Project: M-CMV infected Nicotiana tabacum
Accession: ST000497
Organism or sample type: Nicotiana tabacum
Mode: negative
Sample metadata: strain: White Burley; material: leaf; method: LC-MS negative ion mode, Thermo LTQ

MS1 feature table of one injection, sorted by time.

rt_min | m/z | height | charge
0.67 | 387.9 | 1.2e4 | -
0.67 | 386.0 | 1.0e4 | -
0.67 | 449.0 | 9.0e3 | -
0.67 | 324.1 | 9.0e3 | -
0.67 | 488.0 | 7.5e3 | -
0.67 | 249.1 | 1.7e5 | 1
0.67 | 286.0 | 4.4e4 | -
0.67 | 410.1 | 3.2e4 | -
0.67 | 248.0 | 2.4e4 | -
0.67 | 268.0 | 1.9e4 | -
0.67 | 510.9 | 1.3e4 | 1
0.67 | 285.1 | 1.1e4 | -
0.67 | 322.1 | 1.0e4 | -
0.67 | 118.2 | 1.0e4 | -
0.67 | 636.1 | 9.2e3 | 1
0.67 | 230.0 | 7.6e3 | -
0.67 | 448.0 | 7.5e3 | -
0.67 | 629.1 | 6.8e3 | 1
0.67 | 442.0 | 6.3e3 | 1
0.67 | 270.1 | 6.3e3 | -
0.68 | 186.1 | 8.2e5 | 1
0.68 | 373.1 | 1.6e5 | 1
0.68 | 411.1 | 6.2e4 | 1
0.68 | 372.2 | 4.3e4 | -
0.68 | 222.1 | 3.8e4 | -
0.68 | 184.3 | 3.8e4 | -
0.68 | 404.1 | 3.7e4 | 1
0.68 | 365.3 | 2.9e4 | -
0.68 | 167.2 | 2.5e4 | -
0.68 | 232.1 | 2.5e4 | -
0.68 | 105.1 | 2.3e4 | -
0.68 | 224.0 | 2.3e4 | -
0.68 | 222.8 | 1.4e4 | -
0.68 | 168.2 | 1.3e4 | -
0.68 | 395.1 | 1.3e4 | -
0.68 | 332.1 | 1.2e4 | -
0.68 | 117.1 | 1.1e4 | -
0.68 | 409.2 | 8.9e3 | -
0.68 | 83.0 | 8.7e3 | -
0.68 | 104.2 | 8.4e3 | -
0.68 | 233.1 | 8.1e3 | -
0.68 | 433.1 | 7.5e3 | -
0.68 | 221.0 | 7.2e3 | -
0.68 | 183.1 | 6.8e3 | -
0.68 | 370.1 | 6.6e3 | -
0.68 | 591.1 | 6.5e3 | -
0.68 | 284.1 | 6.2e3 | -
0.68 | 620.0 | 6.1e3 | -
0.69 | 179.1 | 6.0e5 | 1
0.69 | 185.2 | 1.6e5 | -
0.69 | 366.1 | 1.2e5 | 1
0.69 | 97.0 | 1.1e5 | -
0.69 | 123.2 | 3.9e4 | -
0.69 | 359.0 | 2.6e4 | -
0.69 | 215.0 | 2.5e4 | -
0.69 | 129.0 | 1.6e4 | -
0.69 | 341.2 | 1.4e4 | 1
0.69 | 102.1 | 1.2e4 | -
0.69 | 217.1 | 1.1e4 | -
0.69 | 122.1 | 9.6e3 | -
0.69 | 371.0 | 9.5e3 | -
0.69 | 166.1 | 9.1e3 | -
0.69 | 403.1 | 8.9e3 | -
0.69 | 148.3 | 7.9e3 | -
0.69 | 425.9 | 7.3e3 | -
0.69 | 396.0 | 6.8e3 | -
0.69 | 434.1 | 6.6e3 | -
0.69 | 144.2 | 6.4e3 | -
0.69 | 133.0 | 1.0e5 | 1
0.69 | 242.1 | 4.4e4 | 1
0.69 | 99.0 | 4.1e4 | -
0.69 | 225.1 | 1.7e4 | -
0.69 | 101.1 | 1.4e4 | -
0.69 | 397.0 | 1.2e4 | -
0.69 | 143.1 | 1.1e4 | -
0.69 | 151.1 | 1.0e4 | -
0.69 | 469.1 | 7.9e3 | 1
0.69 | 389.0 | 7.6e3 | -
0.69 | 241.1 | 6.3e3 | -
0.70 | 207.9 | 3.0e4 | -
0.70 | 149.1 | 2.9e4 | 1
0.70 | 278.9 | 2.7e4 | -
0.70 | 226.0 | 1.4e4 | -
0.70 | 164.1 | 1.3e4 | -
0.70 | 315.0 | 7.2e3 | -
0.71 | 87.0 | 3.8e4 | -
0.71 | 207.2 | 1.1e4 | -
0.71 | 88.2 | 7.2e3 | -
0.71 | 321.0 | 6.7e3 | -
0.72 | 364.1 | 2.0e4 | -
0.72 | 175.0 | 1.7e4 | -
0.72 | 121.0 | 1.3e4 | -
0.72 | 368.1 | 7.6e3 | -
0.72 | 91.0 | 5.1e4 | -
0.72 | 103.0 | 1.1e4 | -
0.72 | 218.9 | 8.7e3 | -
0.72 | 153.0 | 8.3e3 | -
0.72 | 337.0 | 6.6e3 | -
0.73 | 160.9 | 1.4e5 | -
0.73 | 260.8 | 2.9e4 | -
0.73 | 137.0 | 1.2e4 | -
0.73 | 355.2 | 1.1e4 | 1
0.73 | 200.9 | 1.1e4 | -
0.73 | 120.0 | 8.6e3 | -
0.73 | 298.9 | 6.9e3 | -
0.74 | 354.2 | 7.0e3 | -
0.75 | 114.1 | 8.2e3 | -
0.75 | 177.0 | 6.8e3 | -
0.76 | 415.3 | 1.3e5 | 1
0.76 | 453.2 | 3.0e4 | 1
0.76 | 437.3 | 1.6e4 | 1
0.76 | 258.9 | 9.3e3 | -
0.76 | 552.9 | 6.4e3 | 1
0.76 | 253.1 | 7.1e4 | 1
0.76 | 160.2 | 2.1e4 | -
0.76 | 437.2 | 1.3e4 | 1
0.76 | 334.9 | 7.7e3 | -
0.76 | 275.1 | 7.5e3 | -
0.78 | 158.1 | 1.4e4 | -
0.79 | 284.1 | 6.9e3 | -
0.80 | 173.1 | 1.5e4 | -
0.81 | 188.0 | 1.1e4 | -
0.81 | 204.1 | 6.8e3 | -
0.83 | 341.1 | 6.7e4 | 1
0.83 | 363.1 | 8.6e3 | 1
0.83 | 422.9 | 6.9e3 | -
0.84 | 119.0 | 2.3e4 | -
0.87 | 116.1 | 1.2e4 | -
0.87 | 311.0 | 6.1e3 | 1
0.89 | 174.0 | 1.1e4 | -
0.95 | 329.1 | 7.7e3 | 1
1.07 | 151.0 | 3.7e5 | 1
1.07 | 208.9 | 2.5e4 | 1
1.07 | 343.0 | 1.7e4 | 1
1.12 | 279.1 | 7.0e3 | -
1.18 | 218.0 | 9.5e4 | 1
1.18 | 246.9 | 6.1e4 | 1
1.18 | 309.2 | 1.4e4 | 1
1.18 | 203.0 | 8.9e3 | -
1.20 | 168.0 | 4.0e4 | 1
1.23 | 180.0 | 6.4e3 | -
1.24 | 150.0 | 1.3e4 | -
1.25 | 187.1 | 5.0e4 | 1
1.25 | 242.0 | 1.2e4 | 1
1.28 | 244.0 | 1.7e4 | 1
1.29 | 297.1 | 8.8e3 | 1
1.30 | 208.0 | 1.3e4 | -
1.34 | 500.2 | 1.4e4 | 1
1.37 | 283.1 | 1.4e4 | 1
1.37 | 304.3 | 6.6e3 | -
1.38 | 243.0 | 4.1e5 | 1
1.38 | 487.0 | 2.9e4 | 1
1.38 | 111.0 | 1.0e4 | -
1.38 | 305.0 | 9.5e3 | -
1.38 | 399.3 | 8.3e3 | 1
1.38 | 286.5 | 8.1e3 | 1
1.38 | 288.9 | 8.0e3 | 1
1.38 | 133.0 | 7.6e5 | 1
1.38 | 306.0 | 2.6e4 | 1
1.38 | 377.1 | 1.9e4 | 1
1.38 | 191.0 | 1.3e4 | -
1.38 | 279.0 | 1.2e4 | 1
1.39 | 130.1 | 2.3e4 | -
1.40 | 344.1 | 1.0e4 | 1
1.42 | 355.1 | 7.3e3 | 1
1.43 | 218.1 | 8.6e4 | 1
1.43 | 236.9 | 1.2e4 | 1
1.46 | 243.0 | 6.6e4 | 1
1.46 | 346.1 | 3.1e4 | 1
1.47 | 166.0 | 9.7e3 | -
1.58 | 385.1 | 6.3e4 | 1
1.58 | 138.0 | 7.5e3 | -
1.59 | 282.1 | 9.9e3 | -
1.60 | 134.0 | 3.3e5 | 1
1.60 | 197.0 | 2.1e4 | 1
1.60 | 207.0 | 7.4e3 | 1
1.60 | 269.1 | 7.0e3 | 1
1.61 | 293.2 | 1.6e4 | 1
1.63 | 260.8 | 1.5e4 | 1
1.63 | 282.0 | 2.0e4 | -
1.63 | 232.1 | 1.2e4 | 1
1.66 | 446.3 | 1.2e4 | 1
1.67 | 293.1 | 2.2e4 | 1
1.69 | 430.2 | 1.3e4 | 1
1.71 | 136.0 | 9.4e3 | -
1.72 | 330.1 | 3.0e4 | 1
1.72 | 328.0 | 1.1e4 | 1
1.74 | 201.1 | 1.3e4 | 1
1.75 | 217.1 | 6.5e3 | -
1.75 | 301.1 | 6.5e3 | 1
1.75 | 243.1 | 6.4e3 | -
1.76 | 230.8 | 7.6e3 | 1
1.76 | 187.0 | 6.5e3 | -
1.81 | 307.2 | 1.9e4 | 1
1.81 | 251.1 | 1.3e4 | -
1.82 | 504.2 | 8.0e3 | 1
1.89 | 354.9 | 1.6e4 | 1
1.91 | 172.1 | 2.2e5 | 1
1.91 | 171.1 | 1.1e5 | -
1.92 | 170.1 | 6.1e4 | -
